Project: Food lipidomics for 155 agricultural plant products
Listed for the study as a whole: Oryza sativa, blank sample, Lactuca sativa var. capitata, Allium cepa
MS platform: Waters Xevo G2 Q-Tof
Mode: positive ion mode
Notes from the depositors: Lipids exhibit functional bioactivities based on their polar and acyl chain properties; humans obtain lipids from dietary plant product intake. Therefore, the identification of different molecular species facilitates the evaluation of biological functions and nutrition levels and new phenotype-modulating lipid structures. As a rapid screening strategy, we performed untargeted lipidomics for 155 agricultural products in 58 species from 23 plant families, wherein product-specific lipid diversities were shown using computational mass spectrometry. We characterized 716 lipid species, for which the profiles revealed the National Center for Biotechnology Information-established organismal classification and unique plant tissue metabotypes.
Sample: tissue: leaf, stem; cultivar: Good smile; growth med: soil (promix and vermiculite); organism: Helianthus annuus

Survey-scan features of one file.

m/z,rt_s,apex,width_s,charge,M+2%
1010.891,572,6.4e2,3,-,-
149.022,572,6.3e2,3,-,-
934.890,572,3.1e2,2,-,-
697.478,572,3.8e2,4,-,-
1424.394,572,3.7e2,2,-,-
279.161,572,3.6e2,3,-,-
973.893,572,3.7e2,5,-,-
183.152,572,3.6e2,3,-,-
562.536,573,6.1e2,1,-,-
207.159,573,3.6e2,3,-,-
872.537,573,3.1e2,2,-,-
961.801,573,4.5e2,3,-,-
894.535,573,4.0e2,6,-,-
959.871,574,6.4e2,6,-,-
857.771,574,4.7e2,2,-,-
147.932,574,1.1e3,3,-,-
936.820,574,4.5e2,2,-,-
129.067,574,4.1e2,2,-,-
933.865,574,4.0e2,3,-,-
932.849,574,9.2e2,5,-,-
857.734,574,5.3e2,3,-,-
971.884,575,9.6e2,4,1,-
935.799,575,5.1e2,2,-,-
149.933,575,9.2e2,11,-,-
872.585,575,6.4e2,1,-,-
907.537,575,3.6e2,2,-,-
170.131,575,8.4e2,6,-,-
759.574,575,5.2e2,2,-,-
537.443,575,3.8e2,2,-,-
960.875,575,3.4e2,3,-,-
944.837,575,3.3e2,1,-,-
715.512,575,1.2e3,2,1,-
716.490,575,7.5e2,2,-,-
780.530,575,3.3e2,2,-,-
710.480,576,4.0e2,2,-,-
961.827,576,3.8e2,4,1,-
998.889,576,1.2e3,4,1,49
167.037,576,3.6e2,3,-,-
1007.884,576,3.1e2,2,-,-
998.902,576,1.3e3,3,-,-
893.543,576,8.1e2,6,-,-
712.486,576,7.1e2,2,-,-
338.339,576,3.3e2,2,-,-
730.466,576,3.2e2,2,-,-
932.867,576,4.2e2,2,-,-
673.468,576,3.8e2,2,-,-
170.129,577,1.0e3,16,-,-
716.509,577,4.5e2,2,-,-
129.103,577,4.2e2,1,-,-
858.757,577,4.0e2,3,-,-
241.202,577,3.3e2,2,-,-
997.885,577,1.3e3,6,-,-
688.483,577,5.8e2,4,-,-
713.477,577,4.5e2,1,-,-
959.888,577,3.1e2,4,-,-
714.504,577,1.2e3,6,-,-
783.568,577,6.9e2,2,-,-
392.285,577,4.7e2,8,-,-
279.163,577,3.9e2,2,-,-
818.755,577,3.1e2,2,-,-
918.847,578,9.7e2,3,1,-
932.837,578,8.6e2,3,-,-
575.503,578,5.1e2,2,-,-
158.155,578,3.2e2,2,-,-
997.905,578,5.4e2,3,-,-
1090.919,578,3.4e2,2,-,-
717.449,578,3.5e2,6,-,-
896.548,578,3.1e2,2,-,-
391.287,579,1.2e3,5,-,-
114.096,579,4.1e2,3,-,-
111.088,579,4.0e2,2,-,-
778.539,579,3.7e2,4,-,-
169.135,579,8.0e2,2,-,-
856.817,579,3.6e2,3,-,-
1389.023,579,3.2e2,2,-,-
764.782,579,3.1e2,6,-,-
747.618,579,6.9e2,4,-,-
169.131,579,4.9e2,5,-,-
1388.049,579,3.7e2,2,-,-
729.955,579,3.4e2,1,-,-
690.510,579,1.3e3,3,-,-
930.837,579,7.1e2,2,-,-
129.103,579,4.9e2,2,-,-
171.154,579,3.1e2,1,-,-
190.960,580,8.8e2,11,-,-
695.466,580,6.3e2,5,-,-
758.576,580,4.8e2,4,-,-
392.291,580,4.6e2,2,-,-
1063.901,580,1.3e3,2,-,-
871.573,580,9.5e2,5,-,-
149.935,580,7.6e2,5,-,-
695.479,580,3.9e2,4,-,-
125.110,580,3.3e2,3,-,-
575.511,580,4.8e2,4,-,-
894.553,580,4.4e2,6,-,-
137.110,580,3.4e2,4,-,-
1091.913,580,3.2e2,7,-,-
1050.911,580,3.1e2,2,-,-
1111.756,581,7.1e2,4,-,-
689.485,581,3.8e2,4,-,-
994.867,581,4.1e2,5,-,-
1023.875,582,1.3e3,5,-,-
1025.824,582,6.0e2,6,-,-
908.822,582,5.3e2,5,-,-
188.963,582,3.8e2,7,-,-
188.960,583,1.0e3,6,-,-
169.136,583,5.2e2,4,-,-
1109.731,583,5.0e2,6,-,-
747.603,583,1.1e3,7,1,-
1048.916,583,5.1e2,8,-,-
1046.866,583,3.9e2,6,-,-
125.105,584,4.1e2,4,-,-
537.434,584,4.1e2,4,-,-
392.285,584,3.9e2,4,-,-
575.489,584,3.3e2,5,-,-
1046.909,584,4.6e2,4,-,-
338.342,584,3.3e2,4,-,-
171.150,584,3.2e2,10,-,-
714.511,585,9.1e2,7,-,-
1111.743,585,7.2e2,7,1,-
1110.738,585,4.3e2,3,-,-
909.818,585,3.9e2,4,-,-
1024.909,586,1.3e3,5,-,-
907.861,586,5.0e2,4,-,-
758.579,586,4.6e2,4,-,-
536.413,586,4.5e2,3,-,-
893.554,586,3.5e2,6,-,-
945.871,586,3.2e2,4,-,-
391.285,586,1.1e3,4,-,-
894.540,586,6.6e2,3,-,-
906.843,586,5.6e2,4,1,-
169.127,586,5.4e2,3,-,-
1049.906,586,3.6e2,8,-,-
1428.948,586,3.2e2,3,-,-
155.122,587,5.9e2,2,-,-
128.107,587,3.7e2,5,-,-
1047.908,587,3.6e2,9,-,-
188.954,587,4.6e2,4,-,-
944.874,588,6.3e2,4,-,-
536.446,588,6.2e2,5,-,-
1010.912,588,4.2e2,6,1,-
696.468,588,3.7e2,2,-,-
713.477,588,3.6e2,4,2,-
1025.841,588,3.2e2,3,-,-
1061.891,588,1.3e3,3,-,-
139.124,588,4.2e2,7,-,-
807.785,588,3.7e2,5,-,-
1004.832,588,3.5e2,1,-,-
639.681,588,1.2e3,2,1,-
944.859,589,1.1e3,4,1,-
691.514,589,6.5e2,9,-,-
778.537,589,3.8e2,5,-,-
392.291,589,5.8e2,2,-,-
714.474,589,4.5e2,5,-,-
575.499,589,3.7e2,5,-,-
971.876,589,1.1e3,4,-,-
1046.891,589,6.1e2,2,-,-
183.149,589,4.8e2,3,-,-
128.110,589,4.6e2,3,-,-
756.544,589,4.3e2,2,-,-
717.452,589,4.2e2,3,-,-
1012.902,589,4.1e2,3,-,-
782.569,589,4.0e2,2,-,-
693.438,589,3.2e2,4,-,-
167.038,590,4.3e2,2,-,-
1063.894,590,3.3e2,1,-,-
974.899,590,3.2e2,1,-,-
190.958,590,9.4e2,7,-,-
338.344,590,6.2e2,2,-,-
537.431,590,3.5e2,3,-,-
893.543,590,9.5e2,3,-,-
1023.866,590,4.1e2,2,-,-
833.817,590,3.5e2,2,-,-
118.086,590,3.3e2,7,-,-
1053.919,590,3.2e2,1,-,-
780.534,590,3.4e2,3,-,-
871.575,591,1.0e3,4,-,-
945.872,591,7.8e2,2,-,-
692.510,591,5.6e2,2,-,-
397.390,591,5.2e2,1,-,-
207.162,591,4.8e2,2,-,-
972.898,591,4.2e2,3,-,-
758.571,591,4.2e2,3,1,-
873.612,591,4.0e2,4,-,-
975.884,591,3.5e2,2,-,-
689.514,591,3.3e2,2,-,-
858.815,591,3.1e2,2,-,-
391.282,591,1.5e3,9,-,-
690.506,591,1.4e3,10,-,-
944.869,591,6.5e2,3,-,-
1438.037,591,4.4e2,2,-,-
847.818,591,4.2e2,2,-,-
946.862,591,4.1e2,2,-,-
832.808,591,3.7e2,2,-,-
188.958,591,1.0e3,8,-,-
1438.003,591,4.2e2,3,-,-
575.511,591,4.1e2,2,-,-
846.807,592,4.2e2,2,-,-
171.154,592,4.2e2,2,-,-
170.130,592,9.7e2,3,-,-
894.523,592,5.8e2,2,-,-
695.461,592,5.5e2,2,-,-
1011.889,592,3.5e2,2,-,-
183.155,592,3.4e2,3,-,-
780.548,592,3.1e2,4,-,-
279.159,592,6.6e2,5,-,-
169.136,592,6.0e2,3,-,-
688.488,592,7.4e2,2,-,-
781.559,592,3.5e2,3,-,-
392.288,592,3.2e2,1,-,-
712.492,593,8.4e2,7,-,-
973.846,593,4.1e2,2,-,-
1440.015,593,3.7e2,2,-,-
536.439,593,1.3e3,4,-,-
691.503,593,6.4e2,4,-,-
778.526,593,3.1e2,1,-,-
974.893,593,1.2e3,2,1,-
970.896,593,6.2e2,2,-,-
1439.050,593,3.2e2,3,-,-
199.173,593,4.1e2,2,-,-
673.476,593,3.9e2,4,1,-
693.447,593,3.3e2,2,-,-
974.904,594,1.1e3,4,1,22
899.812,594,4.2e2,2,-,-
759.554,594,3.8e2,2,-,-
111.095,594,3.8e2,2,-,-
871.558,594,8.2e2,3,-,-
937.825,594,5.4e2,3,-,-
129.103,594,3.8e2,10,-,-
973.879,594,1.4e3,3,-,-
713.501,594,6.2e2,4,-,-
397.383,594,6.3e2,2,-,-
846.799,594,5.2e2,2,-,-
717.453,594,3.4e2,2,-,-
937.796,594,3.3e2,3,-,-
111.092,595,5.5e2,5,-,-
758.572,595,4.2e2,4,-,-
894.853,595,4.0e2,3,-,-
1008.896,595,7.5e2,4,-,-
1002.911,595,3.1e2,2,-,-
714.510,595,1.3e3,3,1,-
900.844,595,7.4e2,2,-,-
537.434,595,4.8e2,2,-,-
715.503,595,4.6e2,3,-,-
691.497,595,4.1e2,4,-,-
427.379,595,3.7e2,2,-,-
974.890,595,8.5e2,2,-,-
695.446,595,7.2e2,2,-,-
575.489,595,5.7e2,3,-,-
167.037,595,4.8e2,2,-,-
894.546,595,4.7e2,3,1,-
171.149,595,3.3e2,4,-,-
170.128,596,9.5e2,6,-,-
716.526,596,5.4e2,2,-,-
893.514,596,5.0e2,3,-,-
871.541,596,4.6e2,2,-,-
947.677,596,4.2e2,1,-,-
873.585,596,3.6e2,1,-,-
901.839,596,4.0e2,2,-,-
190.960,596,6.9e2,5,-,-
169.132,596,5.4e2,2,-,-
688.489,597,6.2e2,3,-,-
759.573,597,5.2e2,2,-,-
899.834,597,4.6e2,2,-,-
999.907,597,4.4e2,4,1,-
183.147,597,3.1e2,2,-,-
871.578,597,9.8e2,9,-,-
973.895,597,3.7e2,2,-,-
1020.880,598,4.7e2,2,-,-
697.485,598,3.9e2,2,-,-
338.340,598,3.5e2,3,-,-
207.155,598,3.6e2,2,-,-
872.576,598,8.3e2,6,-,-
960.872,598,4.3e2,3,-,-
718.539,598,3.8e2,3,-,-
756.545,598,3.6e2,5,-,-
715.493,599,7.0e2,2,-,-
999.893,599,4.9e2,2,-,-
118.087,599,3.9e2,2,-,-
167.034,599,3.7e2,5,-,-
778.545,599,3.2e2,4,-,-
690.499,599,1.5e3,5,-,-
536.438,599,7.7e2,7,1,-
758.569,599,5.4e2,9,-,-
692.508,600,4.5e2,1,-,-
996.894,600,1.4e3,4,-,-
859.794,600,3.2e2,3,-,-
695.463,600,4.6e2,6,-,-
1037.898,600,4.4e2,2,-,-
575.501,600,3.7e2,5,-,-
997.892,601,9.4e2,4,-,-
139.122,601,3.4e2,3,-,-
688.486,601,7.7e2,2,-,-
169.133,601,5.5e2,3,-,-
871.555,601,5.2e2,2,-,-
338.339,601,4.9e2,4,-,-
279.164,601,3.1e2,5,-,-
545.506,602,1.4e3,5,-,-
893.531,602,5.2e2,2,-,-
887.833,602,5.0e2,2,-,-
713.504,602,4.6e2,6,-,-
338.345,602,3.6e2,4,-,-
1000.911,602,5.4e2,4,-,-
1059.986,602,6.4e2,4,-,-
125.107,602,4.8e2,4,-,-
688.505,602,5.3e2,3,-,-
715.510,602,5.2e2,5,-,-
1026.931,602,5.0e2,3,1,-
1001.899,602,4.7e2,2,-,-
998.895,602,3.1e2,1,-,-
170.132,603,9.1e2,5,-,-
546.512,603,6.0e2,6,-,-
183.150,603,4.0e2,5,-,-
712.486,603,1.0e3,5,-,-
960.876,603,5.0e2,2,-,-
537.429,603,3.1e2,3,-,-
147.933,603,1.1e3,5,-,-
1060.008,603,8.2e2,4,-,-
149.927,603,4.6e2,2,-,-
149.933,603,1.1e3,16,-,-
537.439,603,5.4e2,3,-,-
129.106,603,3.8e2,2,-,-
697.474,604,3.1e2,6,-,-
1058.985,604,1.0e3,2,-,-
241.211,604,4.0e2,2,-,-
1061.003,604,3.8e2,3,-,-
1026.918,604,8.3e2,2,-,-
910.832,604,8.2e2,3,1,-
536.430,604,5.5e2,3,-,-
999.908,604,4.8e2,5,-,-
716.534,604,4.6e2,3,-,-
1416.086,604,4.6e2,1,-,-
717.438,604,3.3e2,2,-,-
695.471,605,6.4e2,2,-,-
960.892,605,6.0e2,2,-,-
123.116,605,4.7e2,2,-,-
1147.853,605,3.2e2,2,-,-
959.877,605,1.6e3,8,-,-
691.497,605,5.4e2,3,-,-
155.116,605,4.9e2,2,-,-
125.110,605,8.3e2,2,-,-
1417.047,605,5.7e2,4,-,-
1025.912,606,8.6e2,4,-,-
716.508,606,5.5e2,1,-,-
170.137,606,4.4e2,3,-,-
987.915,606,4.4e2,2,-,-
782.555,606,3.2e2,2,-,-
988.892,606,3.2e2,3,-,-
871.572,606,1.1e3,9,-,-
946.895,606,5.5e2,2,-,-
128.104,606,3.6e2,1,-,-
850.833,607,5.1e2,2,-,-
690.506,607,1.4e3,8,-,-
1026.926,607,6.0e2,2,1,27
171.138,607,3.2e2,3,-,-
884.849,607,1.3e3,2,1,-
169.137,607,5.7e2,2,-,-
715.488,607,3.7e2,2,-,-
673.480,607,4.3e2,1,-,-
947.867,608,6.5e2,2,-,-
170.129,608,8.9e2,4,-,-
129.104,608,5.0e2,7,-,-
167.037,608,4.4e2,6,-,-
692.509,608,3.4e2,4,-,-
151.121,608,8.2e2,1,-,-
872.573,608,7.2e2,2,-,-
756.546,608,3.1e2,4,-,-
946.879,608,1.3e3,4,1,-
147.935,608,7.7e2,8,-,-
715.510,608,5.7e2,5,-,-
695.453,608,4.5e2,3,-,-
241.201,608,3.7e2,2,-,-
391.288,609,1.2e3,5,-,-
1090.943,609,4.6e2,2,-,-
688.489,609,9.3e2,1,-,-
691.520,609,7.9e2,2,-,-
169.134,609,5.1e2,3,-,-
338.340,609,3.2e2,2,-,-
884.837,609,9.6e2,3,-,-
170.132,609,7.6e2,2,-,-
786.601,609,3.7e2,2,-,-
908.853,609,3.6e2,4,-,-
575.497,610,4.5e2,2,-,-
894.535,610,4.1e2,6,1,-
1049.923,610,1.4e3,4,-,-
1010.913,610,5.0e2,2,-,-
198.161,610,3.5e2,2,-,-
885.832,610,8.9e2,3,-,-
984.895,611,6.5e2,1,-,-
871.557,611,6.0e2,2,-,-
171.153,611,5.9e2,2,-,-
885.853,611,5.1e2,2,-,-
691.503,611,5.0e2,3,-,-
756.558,611,3.8e2,3,-,-
712.488,611,9.7e2,6,-,-
111.093,611,4.9e2,4,-,-
884.850,611,4.9e2,2,-,-
171.140,611,3.4e2,1,-,-
188.962,611,6.2e2,4,-,-
537.432,611,3.7e2,2,-,-
